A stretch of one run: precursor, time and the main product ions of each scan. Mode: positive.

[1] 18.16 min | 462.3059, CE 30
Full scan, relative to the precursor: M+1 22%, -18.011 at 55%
88.1122	100
102.1274	78
97.0647	34
103.0524	28
291.6792	26
59.0604	26
370.7873	26

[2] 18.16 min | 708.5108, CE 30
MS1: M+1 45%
495.2646	100
551.3303	77
607.3963	59
663.4457	25
439.2004	12
115.0357	11

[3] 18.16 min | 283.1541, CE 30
73.2322	100
55.2743	98
60.3130	94
105.5340	90
65.6996	89
105.4002	87

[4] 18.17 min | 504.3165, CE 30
88.1119	100
102.1275	25
59.0603	24
286.0179	21

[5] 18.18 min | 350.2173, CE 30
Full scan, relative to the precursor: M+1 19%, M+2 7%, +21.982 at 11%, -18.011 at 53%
109.4463	100
216.4096	88
168.2376	86
52.8070	85
64.4991	85
102.2229	83
65.8886	81
103.0865	79

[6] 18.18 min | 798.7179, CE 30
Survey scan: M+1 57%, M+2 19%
184.0740	100
105.0310	79
569.3373	76
496.8361	71
318.6824	68
180.7945	61

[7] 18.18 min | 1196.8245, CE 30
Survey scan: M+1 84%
193.1220	100
125.0100	84
193.0134	79

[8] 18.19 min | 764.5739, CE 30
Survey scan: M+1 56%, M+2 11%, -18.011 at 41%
102.1274	100
282.9523	6
121.8816	5
210.2195	5

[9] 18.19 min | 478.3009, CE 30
88.1119	100
59.0602	5

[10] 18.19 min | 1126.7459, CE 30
119.0851	100
133.0650	27
641.6791	20
713.2425	19
291.8302	16

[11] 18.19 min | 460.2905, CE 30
88.1120	100
159.0655	79
119.0857	72
383.3164	63
102.1277	44
59.0601	33
199.7646	28
454.9637	27
50.0695	26
108.8686	26

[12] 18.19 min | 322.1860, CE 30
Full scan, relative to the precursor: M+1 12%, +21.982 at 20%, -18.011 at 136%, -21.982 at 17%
223.1924	100
52.9383	97

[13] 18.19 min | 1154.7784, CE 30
133.0649	100
227.7276	86
635.4329	77
184.0741	73
227.7015	66

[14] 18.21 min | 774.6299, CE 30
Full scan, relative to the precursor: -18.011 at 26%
184.0737	100
86.1833	83
715.6151	63
164.5074	51
341.9769	50

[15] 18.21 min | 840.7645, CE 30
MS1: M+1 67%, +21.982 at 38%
88.1122	100
699.6215	34
582.8358	24
578.2895	19

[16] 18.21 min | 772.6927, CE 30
113.0600	100
184.0738	94
367.3220	83
197.0811	32
114.0626	32
83.0496	30
111.8694	30
114.8372	26

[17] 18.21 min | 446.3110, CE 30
88.1119	100
102.1279	18
59.0605	13
53.0178	9

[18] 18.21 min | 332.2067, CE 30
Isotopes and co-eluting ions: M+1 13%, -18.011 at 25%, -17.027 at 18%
88.1121	100
208.9378	34
149.0383	33
286.8275	28

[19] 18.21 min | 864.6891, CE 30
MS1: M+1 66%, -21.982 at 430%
864.6878	100
96.0775	6
184.0732	5
431.7220	3
660.9738	3
752.4715	2

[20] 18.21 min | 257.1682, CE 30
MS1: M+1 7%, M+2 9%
257.1678	100
137.7084	17
56.3155	16
54.6669	15
143.7125	15
238.3746	14
52.1283	13
190.6938	13

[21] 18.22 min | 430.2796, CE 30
88.1119	100
102.1275	30
129.3985	16
260.9861	15

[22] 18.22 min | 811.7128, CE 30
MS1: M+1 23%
184.0732	100
179.7528	56

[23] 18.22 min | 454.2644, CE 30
88.1117	100
102.1278	57
112.7497	48
60.8681	46
116.9520	38

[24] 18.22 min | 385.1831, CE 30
88.1120	100
97.0647	63
109.0645	57
59.0603	48
102.1275	44
94.0563	30
215.1010	28

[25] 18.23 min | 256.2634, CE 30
256.2635	100
73.7988	13
52.4249	12
151.6384	11
115.2121	11

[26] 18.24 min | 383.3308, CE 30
383.3307	100
88.1118	39
247.2418	19
53.2100	16
114.7621	16
227.6365	16
141.8060	15

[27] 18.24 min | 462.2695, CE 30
88.1119	100
102.1278	46

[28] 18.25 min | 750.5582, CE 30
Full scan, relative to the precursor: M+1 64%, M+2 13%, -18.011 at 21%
88.1119	100

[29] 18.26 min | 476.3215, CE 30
88.1118	100
102.1277	54
86.0336	12
117.9254	11

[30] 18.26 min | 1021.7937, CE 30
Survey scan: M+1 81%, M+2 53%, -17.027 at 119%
975.0323	100
984.2348	92
970.1045	89
138.0761	87

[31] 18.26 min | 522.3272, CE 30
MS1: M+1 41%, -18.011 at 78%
88.1119	100
102.1277	36
446.5733	17
203.4234	15
131.8051	14

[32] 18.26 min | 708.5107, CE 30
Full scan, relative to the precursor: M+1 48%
551.3273	100
495.2648	85
607.3920	84
663.4556	38
88.1122	16
420.1655	15
496.2627	13

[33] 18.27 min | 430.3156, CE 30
88.1118	100
102.1275	37
108.8924	12
95.6480	12
132.4142	11
139.6398	11
85.1293	11
59.2701	10

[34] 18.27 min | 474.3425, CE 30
88.1118	100
102.1275	26
74.0962	13
253.1328	12

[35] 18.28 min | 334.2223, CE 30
97.0648	100
113.0594	66
93.9329	54

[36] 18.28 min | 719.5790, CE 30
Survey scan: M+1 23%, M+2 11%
719.5798	100
79.9536	6
184.0738	3
563.5020	3
417.7289	3
216.2062	3
480.1038	3
282.0593	2

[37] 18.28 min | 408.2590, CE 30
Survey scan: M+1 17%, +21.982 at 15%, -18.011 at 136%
88.1119	100
195.1234	60
89.0595	58
84.9005	42
75.9125	40

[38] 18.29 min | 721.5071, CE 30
123.9301	100
76.8213	97
82.4617	94

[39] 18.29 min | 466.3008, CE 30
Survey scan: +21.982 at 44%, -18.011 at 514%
88.1121	100
74.0963	42
419.3818	33
61.8855	32
67.9652	31
62.9976	28

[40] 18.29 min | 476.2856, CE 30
88.1119	100
102.1277	29
59.0604	19
466.9544	18

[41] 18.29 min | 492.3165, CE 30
102.1275	100
88.1118	16
74.0961	5

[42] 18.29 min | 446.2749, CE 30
88.1119	100
102.1276	28
92.6419	13
65.8162	12
100.0137	11

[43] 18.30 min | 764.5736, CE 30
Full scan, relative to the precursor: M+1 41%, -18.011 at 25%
102.1274	100

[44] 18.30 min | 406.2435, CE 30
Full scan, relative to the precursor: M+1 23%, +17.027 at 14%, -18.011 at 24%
88.1121	100
59.0603	43
217.2752	36
164.9140	26

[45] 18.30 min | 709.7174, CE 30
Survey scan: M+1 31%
88.1117	100
363.2405	18

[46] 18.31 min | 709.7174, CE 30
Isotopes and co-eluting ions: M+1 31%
88.1118	100
496.2726	38
552.3284	30
608.3982	20
506.2041	14
156.9553	13

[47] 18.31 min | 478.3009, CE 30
88.1119	100

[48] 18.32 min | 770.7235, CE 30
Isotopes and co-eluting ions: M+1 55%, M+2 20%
213.7840	100
353.4268	100
345.7296	98
84.9391	94
333.7104	92
213.0630	87

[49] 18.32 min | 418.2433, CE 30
88.1118	100
102.1272	42
59.0603	20
173.0645	17

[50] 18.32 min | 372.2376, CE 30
88.1118	100
63.6067	17
52.0910	16
203.4654	15
168.0462	15
337.4289	14
50.4504	14
90.1132	13

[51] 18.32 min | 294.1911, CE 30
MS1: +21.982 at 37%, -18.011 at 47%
128.2374	100
175.3714	96
267.5733	86
60.7243	84
53.5223	78

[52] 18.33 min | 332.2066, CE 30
88.1120	100
151.3231	47
71.2419	44

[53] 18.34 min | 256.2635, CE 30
256.2637	100
196.9541	11
106.1133	11

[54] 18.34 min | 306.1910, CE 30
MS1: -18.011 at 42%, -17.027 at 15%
101.6325	100
114.5133	90
106.1933	87
124.6301	76
62.3158	75
135.1349	72

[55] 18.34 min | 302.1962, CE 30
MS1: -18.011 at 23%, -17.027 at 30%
197.8223	100
220.2590	96
153.8020	96
51.9634	95
97.1208	91

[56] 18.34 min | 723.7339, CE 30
609.8013	100
416.7812	100
574.3990	96
105.0649	94

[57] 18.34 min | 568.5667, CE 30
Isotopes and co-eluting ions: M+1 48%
568.5713	100
284.2939	34
88.1118	29
283.2615	19
311.2946	19
349.9969	15
370.1364	15
385.3469	14

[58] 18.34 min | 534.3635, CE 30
88.1119	100
59.0600	52
517.8984	50
201.8175	43
90.0120	37

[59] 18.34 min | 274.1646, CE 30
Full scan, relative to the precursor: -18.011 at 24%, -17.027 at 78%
78.5976	100
66.3361	92
59.3151	91
53.5911	90
239.1271	90
166.8345	81

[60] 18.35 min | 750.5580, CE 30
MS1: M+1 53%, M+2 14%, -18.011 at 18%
88.1120	100

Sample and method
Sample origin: Caenorhabditis elegans
Mass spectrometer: Thermo Orbitrap ID-X Tribrid
Run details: method: positive mode lipidomics, C18; genotype: osm-8(dr170) mutant; material: whole worms (day 1 adults); medium: NGM plates with OP50, 51 mM NaCl; time: day 1 adult; chromatography: Reversed phase; Thermo Accucore Vanquish C18+ UHPLC (100 x 2.1mm, 1.5um)
Study: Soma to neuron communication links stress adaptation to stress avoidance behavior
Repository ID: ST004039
